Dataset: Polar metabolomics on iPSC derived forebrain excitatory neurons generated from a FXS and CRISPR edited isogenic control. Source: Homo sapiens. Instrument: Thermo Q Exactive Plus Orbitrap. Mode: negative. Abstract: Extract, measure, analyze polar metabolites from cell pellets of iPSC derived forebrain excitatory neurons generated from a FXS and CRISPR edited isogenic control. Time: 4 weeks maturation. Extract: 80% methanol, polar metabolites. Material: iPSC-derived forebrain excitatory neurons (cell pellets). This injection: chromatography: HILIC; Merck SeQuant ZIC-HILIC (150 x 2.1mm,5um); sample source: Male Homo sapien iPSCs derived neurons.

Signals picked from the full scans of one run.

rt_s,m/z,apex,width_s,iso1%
12,134.046,5.1e5,12,-
14,106.040,1.2e7,9,-
23,106.040,1.4e7,9,-
31,106.040,1.6e7,10,-
31,107.035,7.3e6,35,-
31,134.046,5.1e5,31,-
31,117.020,3.1e5,35,-
34,93.033,5.6e5,29,-
34,111.019,4.3e5,342,-
44,107.035,6.2e6,6,-
49,134.046,4.7e5,9,-
63,106.040,1.9e7,28,5
63,107.035,8.7e6,29,-
63,145.051,3.4e6,47,-
63,131.035,2.4e6,60,-
63,147.067,9.3e5,93,-
63,134.046,4.4e5,6,-
63,117.020,3.6e5,7,-
68,91.029,1.8e6,6,-
71,107.024,7.7e5,88,-
72,134.046,4.3e5,9,-
73,166.053,1.3e6,9,-
73,93.033,5.3e5,32,-
75,94.979,7.4e5,84,-
84,166.053,1.3e6,15,-
84,134.046,4.0e5,13,-
91,106.040,1.5e7,9,-
95,91.029,1.8e6,38,-
95,166.053,1.2e6,56,-
97,107.035,6.5e6,15,-
111,885.551,1.5e6,9,55
111,838.562,1.1e6,9,44
111,810.531,9.2e5,9,51
111,788.546,7.2e5,7,46
111,836.546,6.1e5,9,47
111,812.545,4.2e5,9,45
111,883.536,4.2e5,9,73
111,786.530,3.6e5,7,47
112,421.227,5.6e5,9,22
112,459.294,5.6e5,9,31
